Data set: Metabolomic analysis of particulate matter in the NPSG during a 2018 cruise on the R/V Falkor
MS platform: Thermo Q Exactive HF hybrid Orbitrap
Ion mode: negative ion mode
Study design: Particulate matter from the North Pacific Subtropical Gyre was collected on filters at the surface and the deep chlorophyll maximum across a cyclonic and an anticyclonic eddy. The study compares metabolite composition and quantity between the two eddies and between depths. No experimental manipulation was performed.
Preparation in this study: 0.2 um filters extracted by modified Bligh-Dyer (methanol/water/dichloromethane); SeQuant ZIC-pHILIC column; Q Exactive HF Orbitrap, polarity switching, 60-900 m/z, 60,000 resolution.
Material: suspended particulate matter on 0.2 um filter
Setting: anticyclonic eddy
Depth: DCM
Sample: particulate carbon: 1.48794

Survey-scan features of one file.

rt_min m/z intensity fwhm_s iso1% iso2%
21.28 732.427 9.7e5 6 - -
21.28 897.705 6.3e5 11 - -
21.30 184.967 7.7e6 83 - -
21.30 526.828 4.8e6 35 - -
21.30 877.708 2.1e6 20 - -
21.30 826.731 9.6e5 40 - -
21.30 845.225 8.6e5 18 - -
21.30 719.096 8.4e5 18 - -
21.30 527.330 6.6e5 19 - -
21.31 106.040 8.7e6 7 - -
21.31 190.954 3.8e6 81 - -
21.31 107.035 2.4e6 4 - -
21.31 666.783 1.7e6 28 - -
21.31 60.983 1.0e6 15 - -
21.31 130.040 9.0e5 4 - -
21.31 131.035 8.9e5 9 - -
21.31 120.056 8.5e5 10 - -
21.31 118.040 8.3e5 4 - -
21.31 61.115 7.1e5 32 - -
21.31 121.051 6.9e5 4 - -
21.33 378.886 1.3e6 64 - -
21.33 548.824 6.5e5 23 - -
21.34 228.932 1.1e8 82 3 -
21.34 334.896 8.7e7 76 4 2
21.34 294.904 8.2e7 77 4 -
21.34 546.825 1.5e7 59 - -
21.34 314.900 6.5e6 49 - -
21.34 348.388 4.8e6 50 - -
21.34 567.802 1.6e6 52 - -
21.34 389.877 9.6e5 10 - -
21.35 400.868 1.3e8 66 - -
21.35 440.861 3.8e7 69 - -
21.35 506.832 2.7e7 68 - -
21.35 579.811 1.0e7 31 10 -
21.35 654.788 3.9e6 36 - -
21.35 666.281 2.3e6 29 - -
21.35 754.083 2.2e6 21 - -
21.35 767.414 1.9e6 21 - -
21.35 560.818 1.7e6 30 - -
21.35 189.942 1.2e6 82 - -
21.35 779.731 1.2e6 33 - -
21.35 864.718 8.0e5 20 - -
21.35 661.451 7.0e5 19 - -
21.37 746.746 1.6e6 34 - -
21.37 772.246 1.5e6 17 - -
21.37 61.001 1.1e6 17 - -
21.37 356.904 1.1e6 67 - -
21.37 454.352 1.0e6 27 - -
21.37 269.928 9.0e5 69 - -
21.37 574.820 6.2e5 48 - -
21.38 96.987 4.9e6 48 - -
21.41 268.925 3.3e7 77 - -
21.41 296.919 3.1e6 77 - -
21.41 168.972 7.6e5 50 - -
21.41 60.967 6.9e5 6 - -
21.41 646.791 6.7e5 18 - -
21.43 771.744 6.6e6 20 - -
21.43 401.871 6.2e6 59 27 -
21.43 256.927 3.5e6 78 - -
21.43 362.891 2.8e6 68 - -
21.43 84.989 1.9e6 54 - -
21.43 686.277 1.8e6 20 78 -
21.43 468.856 1.6e6 59 - -
21.43 580.312 1.5e6 20 - -
21.43 674.800 7.0e5 7 - -
21.43 780.763 6.9e5 18 - -
21.43 873.379 6.8e5 18 - -
21.44 367.882 5.1e7 53 6 -
21.44 824.726 2.1e7 39 14 -
21.44 559.815 1.5e7 34 - -
21.44 665.779 1.4e7 30 - -
21.44 80.011 6.9e6 85 - -
21.44 453.850 6.3e6 38 - -
21.44 791.740 5.5e6 20 - -
21.44 484.851 4.5e6 68 - -
21.44 613.800 3.4e6 41 32 -
21.44 683.440 3.1e6 26 - -
21.44 601.805 2.4e6 34 11 -
21.44 802.740 2.4e6 19 - -
21.44 402.884 1.9e6 62 - -
21.44 163.963 1.4e6 83 - -
21.44 838.057 1.3e6 8 - -
21.44 792.242 1.1e6 21 - -
21.44 547.828 1.0e6 51 52 -
21.44 621.816 9.8e5 19 - -
21.44 683.775 8.6e5 6 - -
21.44 568.834 7.9e5 19 - -
21.44 852.711 7.2e5 18 - -
21.44 832.712 7.1e5 7 - -
21.44 699.774 7.0e5 8 - -
21.44 789.740 6.9e5 7 - -
21.44 767.748 6.6e5 6 - -
21.44 724.087 6.3e5 14 - -
21.46 347.886 5.2e7 52 6 -
21.46 632.793 1.2e7 32 9 -
21.46 62.996 5.6e6 10 - -
21.46 560.316 2.5e6 20 - -
21.46 507.836 1.9e6 49 - -
21.46 230.936 1.9e6 77 - -
21.46 878.210 6.8e5 10 - -
